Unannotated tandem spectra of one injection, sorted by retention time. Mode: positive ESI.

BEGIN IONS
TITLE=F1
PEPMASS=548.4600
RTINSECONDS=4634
169.053 6
305.177 8
306.132 7
417.169 9
418.241 12
443.325 4
448.341 21
449.317 49
461.091 5
475.448 9
488.422 16
490.437 10
491.306 5
492.348 7
493.304 6
502.834 7
503.518 8
505.317 5
512.379 10
513.320 4
530.405 100
531.423 39
539.893 4
END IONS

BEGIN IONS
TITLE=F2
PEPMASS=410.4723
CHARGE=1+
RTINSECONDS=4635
100.097 2
216.968 2
297.294 1
311.210 1
336.372 1
350.295 2
351.270 1
352.273 1
364.343 1
365.308 1
368.339 1
369.166 1
374.328 1
375.369 1
392.304 10
393.351 5
410.478 100
END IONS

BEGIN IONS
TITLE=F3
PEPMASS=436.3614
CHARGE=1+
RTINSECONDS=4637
100.094 78
322.931 7
324.995 9
337.213 5
376.286 7
390.478 6
391.296 100
418.387 29
419.307 17
END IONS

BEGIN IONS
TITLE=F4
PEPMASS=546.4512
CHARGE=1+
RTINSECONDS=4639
447.320 100
528.536 14
529.533 16
END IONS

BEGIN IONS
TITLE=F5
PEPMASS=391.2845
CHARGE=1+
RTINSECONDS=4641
113.114 35
149.002 100
166.967 20
260.986 24
279.102 94
373.343 11
END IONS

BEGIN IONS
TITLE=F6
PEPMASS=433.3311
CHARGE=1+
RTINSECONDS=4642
85.105 32
99.077 17
127.088 57
141.071 64
149.012 18
209.029 5
210.947 6
275.116 98
289.138 100
293.128 26
307.159 22
318.994 5
320.912 44
322.932 27
415.353 19
416.352 5
END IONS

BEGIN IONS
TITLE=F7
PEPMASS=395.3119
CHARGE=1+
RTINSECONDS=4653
123.150 10
125.064 7
137.165 9
151.129 12
165.112 8
179.185 5
191.190 6
193.175 8
207.160 4
233.243 6
253.218 5
265.257 5
307.279 7
321.312 4
333.315 5
334.734 7
337.320 10
349.366 6
359.418 21
377.385 100
378.291 15
END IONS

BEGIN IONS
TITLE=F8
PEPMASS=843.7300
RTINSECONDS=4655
184.032 100
783.808 8
825.774 60
826.835 9
END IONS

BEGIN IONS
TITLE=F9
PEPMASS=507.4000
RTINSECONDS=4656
447.386 9
448.351 15
449.325 12
450.047 10
462.359 100
471.508 9
489.398 90
490.474 12
END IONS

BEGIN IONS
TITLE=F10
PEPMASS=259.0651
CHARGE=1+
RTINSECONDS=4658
117.059 7
122.016 4
141.145 4
143.089 9
145.103 4
149.130 4
151.088 4
152.163 10
153.195 4
155.125 5
159.137 5
161.198 7
173.021 5
175.169 9
182.073 9
185.138 11
199.225 43
200.088 11
202.129 12
203.228 11
210.077 5
213.159 17
215.156 19
217.150 53
223.198 22
230.188 7
231.213 9
241.186 100
242.109 76
244.238 4
END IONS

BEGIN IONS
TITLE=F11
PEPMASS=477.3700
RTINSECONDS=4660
123.115 5
151.100 5
377.385 5
401.330 4
403.407 7
417.403 11
419.349 11
421.304 8
431.403 5
441.463 7
459.466 100
460.345 21
END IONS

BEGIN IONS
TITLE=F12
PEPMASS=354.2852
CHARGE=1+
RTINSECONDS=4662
103.061 100
175.069 65
336.361 9
337.191 32
END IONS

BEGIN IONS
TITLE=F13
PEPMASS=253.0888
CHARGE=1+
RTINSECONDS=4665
123.110 4
169.045 10
177.092 5
193.062 16
195.031 18
207.196 7
210.977 100
217.198 10
235.201 68
END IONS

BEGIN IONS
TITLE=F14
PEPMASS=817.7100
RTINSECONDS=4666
183.989 100
185.008 15
186.050 6
759.588 5
781.811 5
799.023 10
799.763 35
800.667 10
END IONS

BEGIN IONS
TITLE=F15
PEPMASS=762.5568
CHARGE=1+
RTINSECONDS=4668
100.112 100
184.073 90
495.266 8
551.328 15
607.392 11
END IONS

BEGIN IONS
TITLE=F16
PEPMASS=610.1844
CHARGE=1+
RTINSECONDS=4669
100.112 6
149.045 16
221.084 27
239.095 13
281.051 16
283.264 7
285.010 30
299.062 20
344.977 5
355.070 100
400.985 14
415.037 10
418.996 6
END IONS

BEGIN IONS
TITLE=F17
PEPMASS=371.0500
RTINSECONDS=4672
128.997 23
146.985 22
195.060 22
241.125 26
255.160 4
259.127 100
295.012 14
309.363 6
311.161 9
313.239 4
328.958 94
352.363 12
353.189 41
354.289 8
355.088 52
END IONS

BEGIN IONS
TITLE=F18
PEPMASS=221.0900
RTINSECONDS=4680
104.968 4
116.968 2
118.984 31
133.000 2
161.031 29
179.042 8
221.088 100
END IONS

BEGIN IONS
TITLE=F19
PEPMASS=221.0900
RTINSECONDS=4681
119.006 5
123.109 10
137.130 10
139.115 5
151.105 6
159.174 4
160.995 37
162.194 7
163.174 16
165.130 13
175.104 14
178.199 5
179.130 9
193.247 22
203.125 100
204.081 16
END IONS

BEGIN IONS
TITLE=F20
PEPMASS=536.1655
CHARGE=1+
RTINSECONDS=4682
100.112 10
147.066 5
149.045 58
167.055 12
221.084 13
223.063 10
225.043 5
239.095 6
281.051 81
299.062 100
326.966 7
341.018 13
344.977 25
359.029 16
415.037 47
417.857 12
476.871 13
END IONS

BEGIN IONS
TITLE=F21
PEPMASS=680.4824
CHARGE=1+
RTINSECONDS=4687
620.389 5
622.637 8
624.435 29
644.674 5
645.672 5
662.508 100
663.511 22
END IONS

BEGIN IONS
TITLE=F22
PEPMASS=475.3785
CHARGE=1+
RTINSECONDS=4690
99.124 9
113.143 5
141.057 16
149.001 4
155.087 8
169.088 14
237.095 7
238.061 7
239.125 7
289.206 21
303.083 14
307.200 10
317.169 9
321.272 10
335.258 9
363.238 12
401.290 5
415.314 6
417.298 7
418.492 7
419.262 100
429.398 4
431.335 5
439.514 6
457.460 61
458.323 14
END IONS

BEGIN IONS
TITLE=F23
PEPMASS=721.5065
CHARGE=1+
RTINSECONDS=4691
100.112 10
181.084 4
184.073 100
185.077 15
END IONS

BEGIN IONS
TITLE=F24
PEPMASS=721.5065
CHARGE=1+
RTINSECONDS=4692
183.988 40
185.035 20
437.333 12
455.294 11
477.418 10
493.505 9
509.352 13
523.389 10
547.576 10
559.406 13
573.571 10
575.583 11
591.252 11
595.490 14
603.662 11
604.834 11
609.459 10
623.476 14
627.581 23
633.524 18
643.419 11
645.049 10
647.448 29
658.793 9
659.791 12
661.487 100
663.428 36
664.563 11
665.431 13
676.857 19
677.633 10
685.419 28
687.541 14
702.838 27
703.594 100
704.583 18
END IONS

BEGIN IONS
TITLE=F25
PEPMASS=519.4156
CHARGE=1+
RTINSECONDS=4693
181.046 4
239.129 5
281.124 6
321.278 4
365.258 4
389.290 6
407.433 4
419.440 6
420.399 10
425.326 5
443.365 8
445.325 6
447.344 4
457.451 8
459.432 18
460.460 6
461.362 18
462.464 6
473.543 6
474.388 7
475.430 4
477.211 4
483.417 7
484.426 4
485.331 6
500.518 5
501.390 100
502.355 22
503.289 8
END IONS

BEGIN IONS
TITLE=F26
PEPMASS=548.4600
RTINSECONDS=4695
100.112 100
101.116 13
305.135 5
306.140 4
END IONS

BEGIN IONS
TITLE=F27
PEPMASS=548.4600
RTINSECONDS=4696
193.199 7
283.107 5
305.149 11
306.130 14
345.270 4
346.335 6
418.344 8
434.501 4
448.285 23
449.451 49
460.513 4
474.325 4
475.417 13
485.320 5
488.469 11
489.274 5
490.501 16
491.472 8
493.273 5
495.320 5
503.424 10
505.814 5
506.574 7
512.997 16
514.148 9
529.846 15
530.480 100
531.406 58
532.158 4
END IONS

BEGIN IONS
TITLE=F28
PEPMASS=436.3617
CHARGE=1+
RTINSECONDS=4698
100.086 70
322.759 8
324.043 5
324.945 7
391.236 100
417.407 5
418.386 30
419.343 11
END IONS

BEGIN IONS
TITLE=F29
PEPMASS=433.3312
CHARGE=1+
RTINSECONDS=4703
85.104 30
99.105 14
127.055 54
141.067 62
148.967 17
208.983 4
210.937 5
275.076 100
289.071 94
293.133 28
307.165 23
319.030 5
320.915 48
322.909 46
415.421 18
416.284 7
END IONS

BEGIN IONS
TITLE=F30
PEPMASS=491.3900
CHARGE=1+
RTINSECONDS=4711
333.217 5
391.368 6
392.294 19
403.301 7
417.306 9
431.208 19
433.341 17
434.480 4
435.313 12
446.387 8
455.325 10
456.155 4
473.423 100
474.361 17
482.771 11
END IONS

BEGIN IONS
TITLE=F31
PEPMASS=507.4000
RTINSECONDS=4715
253.120 4
419.335 7
445.376 5
447.345 13
448.400 12
449.274 12
450.019 5
461.344 14
462.339 100
463.307 6
471.519 13
489.408 96
490.355 11
END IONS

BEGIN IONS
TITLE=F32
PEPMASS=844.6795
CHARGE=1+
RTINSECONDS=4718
183.948 100
184.969 5
659.649 5
826.799 38
827.835 8
END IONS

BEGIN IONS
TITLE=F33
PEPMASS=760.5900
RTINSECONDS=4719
184.002 100
281.030 15
282.077 10
283.017 8
429.085 6
430.187 4
431.167 9
503.263 6
504.137 7
505.196 17
619.741 5
702.601 4
742.620 29
743.609 9
END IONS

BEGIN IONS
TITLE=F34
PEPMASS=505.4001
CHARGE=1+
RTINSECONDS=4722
137.055 9
191.226 4
273.207 4
281.149 11
283.232 7
342.393 5
375.332 9
379.355 7
392.357 4
399.210 8
405.457 6
430.921 4
445.479 21
446.381 5
447.260 10
459.473 10
460.336 15
469.250 7
470.458 4
487.453 100
488.483 31
497.174 6
END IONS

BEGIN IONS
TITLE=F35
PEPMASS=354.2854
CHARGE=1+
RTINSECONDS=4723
103.037 100
175.057 68
336.405 7
337.224 29
END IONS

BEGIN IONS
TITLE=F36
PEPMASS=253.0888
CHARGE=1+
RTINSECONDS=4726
59.090 10
169.008 12
192.999 17
195.042 23
207.182 4
210.243 5
211.039 100
211.841 5
217.135 12
235.170 56
236.090 6
END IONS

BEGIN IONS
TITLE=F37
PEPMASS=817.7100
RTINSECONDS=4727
183.997 100
184.983 19
186.031 5
757.622 6
799.168 13
799.793 24
800.684 8
END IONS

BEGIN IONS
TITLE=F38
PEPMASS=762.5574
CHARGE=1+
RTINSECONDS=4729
100.112 94
184.073 100
495.266 7
551.328 14
607.391 9
END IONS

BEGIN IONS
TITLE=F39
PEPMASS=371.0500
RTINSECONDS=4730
116.968 14
195.036 100
268.950 8
310.997 11
329.008 11
371.055 6
END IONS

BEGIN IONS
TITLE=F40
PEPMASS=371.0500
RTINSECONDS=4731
111.079 4
128.982 28
146.971 28
195.000 24
239.215 5
241.082 42
259.140 90
268.240 9
283.211 6
294.942 12
310.979 14
313.185 7
325.340 6
328.981 100
335.297 6
352.264 10
353.139 44
354.172 11
355.082 46
END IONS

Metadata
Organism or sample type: Mus musculus
Instrument: LTQ Orbitrap Velos
Study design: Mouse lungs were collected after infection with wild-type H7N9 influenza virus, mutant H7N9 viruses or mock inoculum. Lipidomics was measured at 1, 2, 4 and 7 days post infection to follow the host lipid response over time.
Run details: material: lung; time: 2 days; method: lipidomics LC-MS/MS positive mode, LTQ Orbitrap Velos
Study: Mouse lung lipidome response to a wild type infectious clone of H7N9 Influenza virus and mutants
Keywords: omics, lipidomics, H7N9
